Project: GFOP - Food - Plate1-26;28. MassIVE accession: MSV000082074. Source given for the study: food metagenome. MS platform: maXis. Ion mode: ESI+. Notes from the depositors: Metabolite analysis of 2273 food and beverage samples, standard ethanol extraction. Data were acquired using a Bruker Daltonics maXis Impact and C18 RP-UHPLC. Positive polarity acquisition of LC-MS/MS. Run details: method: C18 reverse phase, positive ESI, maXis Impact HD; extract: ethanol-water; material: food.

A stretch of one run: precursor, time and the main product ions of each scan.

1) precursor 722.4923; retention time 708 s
strong (>30%): 685.436
medium (5-30%): 495.265 551.329 607.390 663.455 686.439
weak (<5%): 496.269 552.331 608.394 664.459

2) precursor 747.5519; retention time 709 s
strong (>30%): 747.556
medium (5-30%): 385.273 687.535 688.539 744.563 745.561 745.599
weak (<5%): 87.054 551.329 607.394

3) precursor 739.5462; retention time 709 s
strong (>30%): 739.552
medium (5-30%): 300.269 613.468 615.494 670.611 679.525 736.563 737.467 737.534 737.584

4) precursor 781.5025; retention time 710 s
strong (>30%): 121.065 148.998 525.355 637.480 651.362 652.366 655.491 662.552 693.411 781.495

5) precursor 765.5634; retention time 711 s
strong (>30%): 763.548 765.565
medium (5-30%): 101.071 149.000 401.268 403.281 637.482 762.586
weak (<5%): 406.325 746.487

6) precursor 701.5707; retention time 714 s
strong (>30%): 701.570
weak (<5%): 339.286 542.493 573.483 574.489 596.508 615.505 641.548 698.568 699.566

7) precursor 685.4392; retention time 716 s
strong (>30%): 615.497 685.436
medium (5-30%): 616.502 617.500 683.570
weak (<5%): 115.965 618.509

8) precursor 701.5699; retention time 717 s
strong (>30%): 701.570
weak (<5%): 339.286 340.288 573.484 641.548 642.552 698.563 699.545

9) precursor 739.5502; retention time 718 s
strong (>30%): 739.549
medium (5-30%): 148.996 377.265 403.281 595.468 613.486 615.501 737.586
weak (<5%): 300.270 721.479

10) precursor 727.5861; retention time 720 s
strong (>30%): 685.435 727.586
medium (5-30%): 589.480 599.504 686.441 724.589 725.594
weak (<5%): 406.334 600.511 687.434

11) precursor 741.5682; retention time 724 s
strong (>30%): 741.567
medium (5-30%): 148.998 300.267 379.283 403.285 613.483 615.497 738.566 739.488 739.575

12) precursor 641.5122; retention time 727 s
strong (>30%): 641.512
weak (<5%): 311.282 337.271

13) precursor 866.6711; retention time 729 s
strong (>30%): 866.670
weak (<5%): 593.275 641.508 863.492 863.661 864.493

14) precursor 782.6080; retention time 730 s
strong (>30%): 782.607
medium (5-30%): 121.064 148.998 637.481 653.381 662.550 663.551 764.584 765.586 780.599

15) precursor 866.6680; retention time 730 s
strong (>30%): 866.669
medium (5-30%): 593.282 863.492
weak (<5%): 215.998 533.258 534.256 592.269 594.267 863.656 864.495

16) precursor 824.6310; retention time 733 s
strong (>30%): 824.619
medium (5-30%): 121.065 704.566 822.610
weak (<5%): 122.068 486.357 546.384 702.554 705.561 821.604

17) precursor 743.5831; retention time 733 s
strong (>30%): 676.587 740.585 743.578
medium (5-30%): 148.996 300.269 381.302 677.583 683.560 741.526 741.579

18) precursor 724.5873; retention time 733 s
strong (>30%): 599.504 685.431 722.571 724.585
medium (5-30%): 543.479 597.493 600.508 645.533 686.438 721.544

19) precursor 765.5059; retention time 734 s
strong (>30%): 148.997 621.486 622.488 639.497 640.498 747.493 748.498 763.508 765.501
medium (5-30%): 163.012

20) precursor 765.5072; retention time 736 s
strong (>30%): 148.998 621.486 622.490 637.477 639.496 747.493 748.499 763.504 765.503
medium (5-30%): 640.495

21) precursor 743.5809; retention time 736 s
strong (>30%): 676.583 741.567 743.580
medium (5-30%): 379.284 615.500 677.587 683.558 684.566 722.482 740.580

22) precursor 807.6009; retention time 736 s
strong (>30%): 805.587 807.596
medium (5-30%): 523.323 525.337 675.362 676.370 676.590 804.485 804.641 805.489

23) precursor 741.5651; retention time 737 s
strong (>30%): 676.587 741.566
medium (5-30%): 300.271 379.282 403.284 613.480 677.585 738.574 739.490 739.566

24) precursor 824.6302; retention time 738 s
strong (>30%): 824.629
medium (5-30%): 121.064 444.348 486.361 546.379 547.383 704.561 705.559 764.619 822.615

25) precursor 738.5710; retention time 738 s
strong (>30%): 148.997 300.268 595.473 611.467 721.485 736.551 738.568
medium (5-30%): 360.292 403.280 613.482

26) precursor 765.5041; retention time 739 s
strong (>30%): 148.997 621.485 622.488 637.480 639.495 747.494 748.497 763.488 765.504
medium (5-30%): 640.500

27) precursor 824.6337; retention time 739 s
strong (>30%): 824.627
medium (5-30%): 121.065 486.356 546.380 704.565 822.627
weak (<5%): 444.353 547.381 705.560 797.647

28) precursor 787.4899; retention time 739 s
strong (>30%): 787.486
medium (5-30%): 121.065 341.205 659.513 663.561 720.614 783.608 784.615 785.468 785.617

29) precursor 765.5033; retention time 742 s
strong (>30%): 148.998 621.485 622.490 637.480 639.496 640.502 747.495 748.497 763.488 765.502

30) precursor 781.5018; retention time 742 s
strong (>30%): 121.065 148.998 527.372 637.483 653.378 655.486 662.548 663.556 693.412 781.498
